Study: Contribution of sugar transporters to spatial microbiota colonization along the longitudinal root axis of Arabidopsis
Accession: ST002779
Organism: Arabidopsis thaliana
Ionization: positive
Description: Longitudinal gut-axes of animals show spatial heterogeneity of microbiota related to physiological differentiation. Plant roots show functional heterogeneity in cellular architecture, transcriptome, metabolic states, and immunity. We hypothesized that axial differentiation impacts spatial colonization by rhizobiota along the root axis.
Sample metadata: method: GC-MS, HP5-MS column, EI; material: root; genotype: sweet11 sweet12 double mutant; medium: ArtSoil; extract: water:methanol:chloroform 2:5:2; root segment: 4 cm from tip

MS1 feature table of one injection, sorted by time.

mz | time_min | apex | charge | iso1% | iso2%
219.0 | 14.39 | 2.3e3 | - | - | -
242.0 | 14.39 | 2.2e3 | - | - | -
243.0 | 14.39 | 2.0e3 | - | - | -
159.0 | 14.39 | 1.7e3 | - | - | -
257.0 | 14.39 | 1.3e3 | - | - | -
369.1 | 14.39 | 1.2e3 | - | - | -
271.0 | 14.39 | 1.3e3 | - | - | -
83.0 | 14.39 | 1.4e3 | - | - | -
146.1 | 14.43 | 3.4e3 | - | - | -
228.0 | 14.44 | 2.1e3 | - | - | -
241.0 | 14.46 | 1.6e3 | - | - | -
179.0 | 14.48 | 5.1e3 | - | - | -
180.0 | 14.48 | 1.3e3 | - | - | -
157.0 | 14.50 | 6.4e3 | - | - | -
173.0 | 14.50 | 9.3e3 | - | - | -
246.0 | 14.50 | 1.4e3 | - | - | -
316.1 | 14.51 | 4.9e3 | 1 | 30 | 16
245.0 | 14.51 | 2.6e3 | - | - | -
365.1 | 14.53 | 1.3e3 | - | - | -
277.1 | 14.53 | 6.0e3 | 1 | 31 | 18
202.0 | 14.53 | 1.4e3 | - | - | -
172.0 | 14.53 | 2.9e3 | - | - | -
174.0 | 14.53 | 1.9e3 | - | - | -
364.2 | 14.54 | 4.4e3 | - | - | -
335.1 | 14.54 | 3.1e3 | 1 | 32 | 17
231.0 | 14.54 | 1.6e3 | - | - | -
264.0 | 14.54 | 1.4e3 | - | - | -
219.1 | 14.58 | 1.1e4 | - | - | -
292.1 | 14.58 | 9.6e3 | 1 | 33 | 18
365.1 | 14.58 | 4.2e3 | 1 | 37 | 22
221.0 | 14.58 | 3.2e3 | - | - | -
306.1 | 14.58 | 2.9e3 | - | - | -
163.0 | 14.58 | 2.0e3 | 1 | 16 | -
375.1 | 14.58 | 1.4e3 | - | - | -
247.1 | 14.59 | 9.6e3 | 1 | 22 | -
305.1 | 14.59 | 8.0e3 | - | - | -
220.1 | 14.59 | 4.5e3 | - | - | -
169.0 | 14.59 | 1.6e3 | - | - | -
117.0 | 14.59 | 8.5e3 | - | - | -
229.0 | 14.59 | 3.5e3 | - | - | -
435.1 | 14.59 | 2.8e3 | 1 | 41 | 25
113.0 | 14.59 | 2.1e3 | - | - | -
142.0 | 14.59 | 2.1e3 | - | - | -
301.1 | 14.59 | 2.1e3 | - | - | -
345.1 | 14.59 | 2.0e3 | - | - | -
197.0 | 14.59 | 1.8e3 | - | - | -
361.1 | 14.59 | 1.8e3 | - | - | -
291.1 | 14.59 | 1.6e3 | - | - | -
271.0 | 14.59 | 1.6e3 | - | - | -
233.0 | 14.59 | 1.5e3 | - | - | -
161.0 | 14.59 | 1.3e3 | - | - | -
204.1 | 14.59 | 9.7e3 | - | - | -
157.0 | 14.59 | 9.6e3 | - | - | -
218.1 | 14.59 | 8.2e3 | - | - | -
132.0 | 14.59 | 7.5e3 | - | - | -
101.0 | 14.59 | 7.4e3 | - | - | -
116.0 | 14.59 | 7.2e3 | - | - | -
191.0 | 14.59 | 6.8e3 | - | - | -
129.0 | 14.59 | 6.7e3 | - | - | -
159.0 | 14.59 | 6.5e3 | - | - | -
319.1 | 14.59 | 5.1e3 | - | - | -
143.0 | 14.59 | 5.0e3 | - | - | -
335.1 | 14.59 | 3.8e3 | 1 | 33 | -
215.1 | 14.59 | 3.8e3 | - | - | -
260.1 | 14.59 | 3.6e3 | - | - | -
89.0 | 14.59 | 3.4e3 | - | - | -
303.1 | 14.59 | 3.0e3 | - | - | -
160.0 | 14.59 | 2.6e3 | - | - | -
141.0 | 14.59 | 2.4e3 | - | - | -
155.0 | 14.59 | 2.0e3 | - | - | -
214.0 | 14.59 | 1.7e3 | - | - | -
241.0 | 14.59 | 1.6e3 | - | - | -
190.0 | 14.60 | 1.1e4 | - | - | -
258.1 | 14.60 | 1.1e4 | - | - | -
172.0 | 14.60 | 1.1e4 | - | - | -
174.0 | 14.60 | 1.0e4 | - | - | -
317.1 | 14.60 | 9.9e3 | - | - | -
72.1 | 14.60 | 9.8e3 | - | - | -
202.1 | 14.60 | 8.6e3 | - | - | -
99.1 | 14.60 | 8.0e3 | - | - | -
259.0 | 14.60 | 5.7e3 | - | - | -
246.1 | 14.60 | 5.3e3 | - | - | -
102.0 | 14.60 | 5.1e3 | - | - | -
288.1 | 14.60 | 4.9e3 | - | - | -
242.1 | 14.60 | 4.9e3 | - | - | -
203.0 | 14.60 | 4.8e3 | - | - | -
318.1 | 14.60 | 4.7e3 | - | - | -
175.1 | 14.60 | 4.4e3 | - | - | -
186.1 | 14.60 | 4.2e3 | - | - | -
86.0 | 14.60 | 3.9e3 | - | - | -
315.1 | 14.60 | 3.4e3 | - | - | -
302.1 | 14.60 | 3.3e3 | - | - | -
329.1 | 14.60 | 3.3e3 | - | - | -
230.1 | 14.60 | 3.2e3 | - | - | -
231.1 | 14.60 | 3.1e3 | - | - | -
84.0 | 14.60 | 3.1e3 | - | - | -
257.1 | 14.60 | 3.0e3 | - | - | -
114.0 | 14.60 | 2.7e3 | - | - | -
289.1 | 14.60 | 2.0e3 | - | - | -
145.0 | 14.60 | 1.9e3 | - | - | -
285.0 | 14.60 | 1.8e3 | - | - | -
198.0 | 14.60 | 1.7e3 | - | - | -
192.0 | 14.60 | 1.7e3 | - | - | -
185.0 | 14.60 | 1.4e3 | - | - | -
115.0 | 14.60 | 5.2e3 | - | - | -
158.0 | 14.60 | 4.1e3 | - | - | -
314.1 | 14.60 | 2.9e3 | - | - | -
200.0 | 14.60 | 2.7e3 | - | - | -
216.0 | 14.60 | 2.7e3 | - | - | -
199.0 | 14.60 | 2.5e3 | - | - | -
228.0 | 14.60 | 1.9e3 | - | - | -
144.0 | 14.60 | 1.8e3 | - | - | -
156.0 | 14.60 | 1.6e3 | - | - | -
232.0 | 14.60 | 1.5e3 | - | - | -
213.0 | 14.60 | 1.4e3 | - | - | -
176.0 | 14.60 | 1.3e3 | - | - | -
277.1 | 14.61 | 5.6e3 | 1 | 30 | 15
364.2 | 14.61 | 3.4e3 | - | - | -
403.2 | 14.64 | 3.3e3 | 1 | 37 | 23
428.2 | 14.64 | 9.1e3 | 1 | 43 | 27
503.3 | 14.64 | 2.7e3 | 1 | 51 | -
319.1 | 14.65 | 6.2e3 | 1 | 33 | 17
160.0 | 14.65 | 2.1e3 | - | - | -
295.1 | 14.70 | 4.0e3 | 1 | 29 | 15
96.0 | 14.74 | 2.1e3 | - | - | -
113.0 | 14.75 | 7.7e3 | - | - | -
260.1 | 14.75 | 7.2e3 | - | - | -
82.0 | 14.75 | 6.5e3 | - | - | -
84.0 | 14.75 | 4.2e3 | - | - | -
171.0 | 14.75 | 3.3e3 | - | - | -
258.1 | 14.75 | 2.4e3 | - | - | -
288.1 | 14.75 | 2.1e3 | - | - | -
273.1 | 14.75 | 2.0e3 | - | - | -
81.0 | 14.75 | 2.0e3 | - | - | -
199.0 | 14.75 | 1.9e3 | - | - | -
227.0 | 14.75 | 1.8e3 | - | - | -
348.1 | 14.75 | 1.6e3 | - | - | -
153.0 | 14.75 | 1.5e3 | - | - | -
394.1 | 14.75 | 1.3e3 | - | - | -
247.1 | 14.75 | 1.2e4 | - | - | -
302.1 | 14.75 | 1.2e4 | - | - | -
132.1 | 14.75 | 1.2e4 | - | - | -
256.1 | 14.75 | 1.1e4 | - | - | -
245.1 | 14.75 | 1.1e4 | - | - | -
270.1 | 14.75 | 9.5e3 | - | - | -
268.1 | 14.75 | 9.4e3 | - | - | -
333.1 | 14.75 | 9.2e3 | - | - | -
358.2 | 14.75 | 8.9e3 | - | - | -
331.1 | 14.75 | 8.6e3 | - | - | -
345.1 | 14.75 | 8.0e3 | - | - | -
169.0 | 14.75 | 8.0e3 | - | - | -
228.1 | 14.75 | 7.7e3 | - | - | -
330.1 | 14.75 | 7.5e3 | - | - | -
304.1 | 14.75 | 7.2e3 | - | - | -
214.1 | 14.75 | 6.7e3 | - | - | -
259.1 | 14.75 | 6.5e3 | - | - | -
242.1 | 14.75 | 6.3e3 | - | - | -
187.1 | 14.75 | 6.3e3 | - | - | -
448.2 | 14.75 | 6.2e3 | 1 | 41 | -
240.1 | 14.75 | 6.2e3 | - | - | -
88.0 | 14.75 | 6.2e3 | - | - | -
209.1 | 14.75 | 6.2e3 | - | - | -
188.1 | 14.75 | 6.0e3 | - | - | -
144.0 | 14.75 | 6.0e3 | - | - | -
86.0 | 14.75 | 5.7e3 | - | - | -
334.2 | 14.75 | 5.5e3 | - | - | -
170.0 | 14.75 | 5.3e3 | - | - | -
290.1 | 14.75 | 5.0e3 | - | - | -
85.0 | 14.75 | 4.8e3 | - | - | -
303.1 | 14.75 | 4.7e3 | - | - | -
248.1 | 14.75 | 4.6e3 | - | - | -
70.0 | 14.75 | 4.5e3 | - | - | -
67.0 | 14.75 | 4.4e3 | - | - | -
168.0 | 14.75 | 4.4e3 | - | - | -
155.0 | 14.75 | 4.2e3 | - | - | -
432.2 | 14.75 | 4.1e3 | - | - | -
97.0 | 14.75 | 4.1e3 | - | - | -
346.1 | 14.75 | 3.9e3 | - | - | -
257.0 | 14.75 | 3.9e3 | - | - | -
316.1 | 14.75 | 3.6e3 | - | - | -
241.1 | 14.75 | 3.6e3 | - | - | -
433.2 | 14.75 | 3.6e3 | - | - | -
154.0 | 14.75 | 3.5e3 | - | - | -
360.1 | 14.75 | 3.3e3 | 1 | 36 | 28
185.0 | 14.75 | 3.0e3 | - | - | -
236.1 | 14.75 | 3.0e3 | - | - | -
111.0 | 14.75 | 2.8e3 | - | - | -
98.0 | 14.75 | 2.7e3 | - | - | -
272.1 | 14.75 | 2.7e3 | - | - | -
350.1 | 14.75 | 2.5e3 | - | - | -
249.0 | 14.75 | 2.4e3 | - | - | -
523.3 | 14.75 | 2.3e3 | 1 | 48 | -
110.0 | 14.75 | 2.2e3 | - | - | -
347.1 | 14.75 | 2.2e3 | - | - | -
363.1 | 14.75 | 2.0e3 | - | - | -
450.2 | 14.75 | 2.0e3 | 1 | 36 | -
379.1 | 14.75 | 2.0e3 | 1 | 42 | -
314.1 | 14.75 | 1.9e3 | - | - | -
351.1 | 14.75 | 1.8e3 | - | - | -
255.0 | 14.75 | 1.8e3 | - | - | -
289.1 | 14.75 | 1.8e3 | - | - | -
138.0 | 14.75 | 1.7e3 | - | - | -
405.1 | 14.75 | 1.7e3 | - | - | -
284.1 | 14.75 | 1.7e3 | - | - | -
481.2 | 14.75 | 1.6e3 | 1 | 43 | -
295.0 | 14.75 | 1.6e3 | 1 | 34 | 22
408.1 | 14.75 | 1.6e3 | - | - | -
181.0 | 14.75 | 1.4e3 | - | - | -
166.0 | 14.75 | 1.4e3 | - | - | -
253.0 | 14.75 | 1.4e3 | - | - | -
213.0 | 14.75 | 1.3e3 | - | - | -
332.1 | 14.75 | 1.1e4 | - | - | -
265.1 | 14.75 | 9.7e3 | 1 | 27 | 15
235.1 | 14.75 | 9.2e3 | - | - | -
390.2 | 14.75 | 8.0e3 | 1 | 39 | 21
87.0 | 14.75 | 6.2e3 | - | - | -
200.0 | 14.75 | 6.2e3 | - | - | -
336.1 | 14.75 | 5.8e3 | 1 | 36 | -
141.0 | 14.75 | 5.6e3 | - | - | -
99.0 | 14.75 | 5.4e3 | - | - | -
151.0 | 14.75 | 5.3e3 | - | - | -
261.1 | 14.75 | 4.8e3 | - | - | -
389.1 | 14.75 | 4.7e3 | - | - | -
554.3 | 14.75 | 4.7e3 | 1 | 47 | 30
359.1 | 14.75 | 4.3e3 | - | - | -
71.1 | 14.75 | 4.2e3 | - | - | -
198.0 | 14.75 | 3.8e3 | - | - | -
196.0 | 14.75 | 3.7e3 | - | - | -
342.1 | 14.75 | 3.7e3 | - | - | -
271.1 | 14.75 | 3.7e3 | - | - | -
286.1 | 14.75 | 3.7e3 | 1 | 24 | -
61.0 | 14.75 | 3.6e3 | 1 | 11 | -
140.0 | 14.75 | 3.0e3 | - | - | -
393.2 | 14.75 | 3.0e3 | - | - | -
152.0 | 14.75 | 2.9e3 | - | - | -
254.0 | 14.75 | 2.9e3 | - | - | -
480.2 | 14.75 | 2.9e3 | - | - | -
180.0 | 14.75 | 2.9e3 | - | - | -
328.1 | 14.75 | 2.8e3 | - | - | -
420.2 | 14.75 | 2.6e3 | - | - | -
237.0 | 14.75 | 2.4e3 | - | - | -
335.1 | 14.75 | 2.3e3 | - | - | -
434.2 | 14.75 | 2.2e3 | - | - | -
182.0 | 14.75 | 2.1e3 | - | - | -
314.0 | 14.75 | 2.0e3 | - | - | -
381.1 | 14.75 | 1.8e3 | - | - | -
407.1 | 14.75 | 1.4e3 | - | - | -
125.0 | 14.75 | 1.3e3 | - | - | -
112.0 | 14.76 | 3.4e3 | - | - | -
315.1 | 14.76 | 2.3e3 | - | - | -
68.0 | 14.76 | 2.3e3 | - | - | -
422.2 | 14.76 | 2.1e3 | 1 | 34 | 21
409.1 | 14.76 | 1.8e3 | - | - | -
421.2 | 14.76 | 1.6e3 | - | - | -
139.0 | 14.76 | 1.4e3 | - | - | -
313.2 | 14.80 | 1.4e3 | - | - | -
329.2 | 14.80 | 4.2e3 | - | - | -
88.0 | 14.80 | 2.9e3 | - | - | -
435.2 | 14.80 | 2.0e3 | - | - | -
186.0 | 14.80 | 1.7e3 | - | - | -
200.1 | 14.80 | 7.0e3 | - | - | -
228.1 | 14.80 | 5.2e3 | - | - | -
434.3 | 14.80 | 3.6e3 | - | - | -
214.1 | 14.80 | 3.0e3 | - | - | -
140.0 | 14.80 | 2.6e3 | - | - | -
436.1 | 14.80 | 1.3e3 | 1 | 28 | -
272.1 | 14.81 | 2.1e3 | - | - | -
428.2 | 14.81 | 1.9e3 | - | - | -
419.2 | 14.81 | 1.4e3 | - | - | -
188.1 | 14.81 | 5.0e3 | - | - | -
273.1 | 14.81 | 4.9e3 | - | - | -
155.0 | 14.81 | 3.5e3 | - | - | -
519.2 | 14.81 | 1.4e3 | 1 | 42 | -
403.1 | 14.81 | 1.3e3 | 1 | 36 | -
518.2 | 14.81 | 2.3e3 | - | - | -
258.0 | 14.81 | 1.3e3 | - | - | -
303.1 | 14.82 | 2.2e3 | - | - | -
363.1 | 14.82 | 1.5e3 | - | - | -
254.1 | 14.82 | 4.8e3 | - | - | -
255.1 | 14.82 | 1.5e3 | - | - | -
299.2 | 14.87 | 5.7e3 | - | - | -
324.1 | 14.90 | 1.9e3 | 1 | 34 | 19
228.1 | 14.90 | 1.9e3 | - | - | -
263.0 | 14.90 | 1.3e3 | - | - | -
130.1 | 14.90 | 1.1e4 | - | - | -
143.0 | 14.90 | 6.4e3 | 1 | 17 | -
293.1 | 14.90 | 4.3e3 | - | - | -
243.1 | 14.90 | 4.2e3 | - | - | -
173.0 | 14.90 | 3.9e3 | - | - | -
150.0 | 14.90 | 3.3e3 | - | - | -
145.0 | 14.90 | 2.9e3 | - | - | -
331.1 | 14.90 | 2.5e3 | - | - | -
262.1 | 14.90 | 2.4e3 | - | - | -
174.0 | 14.90 | 2.4e3 | - | - | -
210.0 | 14.90 | 1.8e3 | - | - | -
294.1 | 14.90 | 1.5e3 | - | - | -
141.0 | 14.90 | 1.5e3 | - | - | -
464.2 | 14.90 | 1.4e3 | 1 | 41 | -
480.2 | 14.90 | 1.3e3 | 1 | 50 | -
176.0 | 14.90 | 1.3e3 | - | - | -
230.1 | 14.91 | 1.1e4 | - | - | -
235.1 | 14.91 | 9.6e3 | 1 | 24 | 13
190.1 | 14.91 | 8.1e3 | - | - | -
163.0 | 14.91 | 7.6e3 | 1 | 16 | 12
214.1 | 14.91 | 6.7e3 | - | - | -
234.1 | 14.91 | 6.3e3 | - | - | -
101.0 | 14.91 | 6.3e3 | - | - | -
268.1 | 14.91 | 6.2e3 | - | - | -
306.1 | 14.91 | 5.8e3 | - | - | -
175.0 | 14.91 | 5.2e3 | - | - | -
274.1 | 14.91 | 5.0e3 | - | - | -
278.1 | 14.91 | 5.0e3 | - | - | -
172.1 | 14.91 | 4.5e3 | - | - | -
232.0 | 14.91 | 3.6e3 | - | - | -
245.0 | 14.91 | 3.4e3 | - | - | -
244.0 | 14.91 | 3.4e3 | - | - | -
302.1 | 14.91 | 3.1e3 | - | - | -
273.1 | 14.91 | 3.1e3 | - | - | -
216.1 | 14.91 | 3.0e3 | - | - | -
188.0 | 14.91 | 2.8e3 | - | - | -
247.1 | 14.91 | 2.6e3 | - | - | -
215.1 | 14.91 | 2.6e3 | - | - | -
279.1 | 14.91 | 2.6e3 | - | - | -
332.1 | 14.91 | 2.4e3 | - | - | -
113.0 | 14.91 | 2.3e3 | - | - | -
365.1 | 14.91 | 2.3e3 | 1 | 40 | 18
342.1 | 14.91 | 2.3e3 | - | - | -
142.0 | 14.91 | 2.1e3 | - | - | -
187.0 | 14.91 | 2.1e3 | - | - | -
114.0 | 14.91 | 2.0e3 | - | - | -
209.0 | 14.91 | 1.9e3 | - | - | -
262.0 | 14.91 | 1.9e3 | - | - | -
88.0 | 14.91 | 1.9e3 | - | - | -
374.1 | 14.91 | 1.8e3 | - | - | -
265.0 | 14.91 | 1.7e3 | - | - | -
333.1 | 14.91 | 1.4e3 | - | - | -
231.1 | 14.91 | 8.2e3 | - | - | -
100.0 | 14.91 | 8.0e3 | - | - | -
221.0 | 14.91 | 7.1e3 | 1 | 25 | 21
177.0 | 14.91 | 6.4e3 | 1 | 22 | -
203.0 | 14.91 | 5.5e3 | - | - | -
292.1 | 14.91 | 5.0e3 | - | - | -
376.2 | 14.91 | 4.7e3 | 1 | 30 | -
186.1 | 14.91 | 4.5e3 | - | - | -
300.1 | 14.91 | 4.4e3 | 1 | 33 | -
102.1 | 14.91 | 4.4e3 | - | - | -
337.1 | 14.91 | 4.2e3 | 1 | 31 | 22
169.0 | 14.91 | 4.0e3 | - | - | -
246.1 | 14.91 | 3.9e3 | - | - | -
135.0 | 14.91 | 3.8e3 | - | - | -
83.1 | 14.91 | 3.7e3 | - | - | -
116.0 | 14.91 | 3.2e3 | - | - | -
242.1 | 14.91 | 3.1e3 | - | - | -
269.1 | 14.91 | 2.6e3 | - | - | -
344.1 | 14.91 | 2.4e3 | - | - | -
304.1 | 14.91 | 2.2e3 | - | - | -
347.1 | 14.91 | 2.1e3 | - | - | -
270.0 | 14.91 | 2.1e3 | - | - | -
275.1 | 14.91 | 2.1e3 | - | - | -
259.0 | 14.91 | 2.1e3 | - | - | -
96.0 | 14.91 | 2.0e3 | - | - | -
154.0 | 14.91 | 1.8e3 | - | - | -
196.0 | 14.91 | 1.4e3 | - | - | -
343.1 | 14.91 | 1.4e3 | - | - | -
200.0 | 14.91 | 1.3e3 | - | - | -
156.0 | 14.91 | 1.3e3 | - | - | -
171.0 | 14.91 | 1.3e3 | - | - | -
169.9 | 14.91 | 1.3e3 | - | - | -
364.1 | 14.91 | 1.3e3 | - | - | -
151.0 | 14.91 | 1.4e3 | - | - | -
202.1 | 14.92 | 4.6e3 | - | - | -
328.1 | 14.93 | 2.1e3 | 1 | 34 | -
180.0 | 14.94 | 1.5e3 | - | - | -
179.0 | 14.95 | 5.7e3 | - | - | -
382.2 | 14.95 | 2.0e3 | 1 | 41 | -
280.1 | 14.95 | 9.9e3 | - | - | -
281.1 | 14.95 | 3.9e3 | 1 | 30 | -
354.1 | 14.95 | 3.4e3 | - | - | -
355.1 | 14.95 | 1.5e3 | - | - | -
245.0 | 14.96 | 1.9e3 | - | - | -
299.2 | 14.98 | 1.8e3 | - | - | -
244.1 | 15.01 | 3.9e3 | - | - | -
205.1 | 15.01 | 8.2e3 | - | - | -
206.0 | 15.01 | 2.2e3 | - | - | -
319.1 | 15.02 | 9.2e3 | 1 | 31 | 15
307.1 | 15.02 | 1.9e3 | - | - | -
217.1 | 15.02 | 6.3e3 | - | - | -
204.1 | 15.03 | 4.6e3 | - | - | -
374.1 | 15.07 | 9.8e3 | 1 | 37 | 20
188.0 | 15.07 | 1.5e3 | - | - | -
319.1 | 15.08 | 2.9e3 | 1 | 30 | 24
160.0 | 15.08 | 2.0e3 | - | - | -
333.1 | 15.09 | 5.4e3 | - | - | -
205.1 | 15.09 | 5.0e3 | 1 | 25 | -
259.0 | 15.09 | 1.5e3 | - | - | -
332.1 | 15.09 | 1.2e4 | - | - | -
334.1 | 15.09 | 2.3e3 | - | - | -
359.0 | 15.09 | 1.4e3 | 1 | 35 | -
345.1 | 15.10 | 1.4e3 | - | - | -
223.0 | 15.12 | 1.5e3 | - | - | -
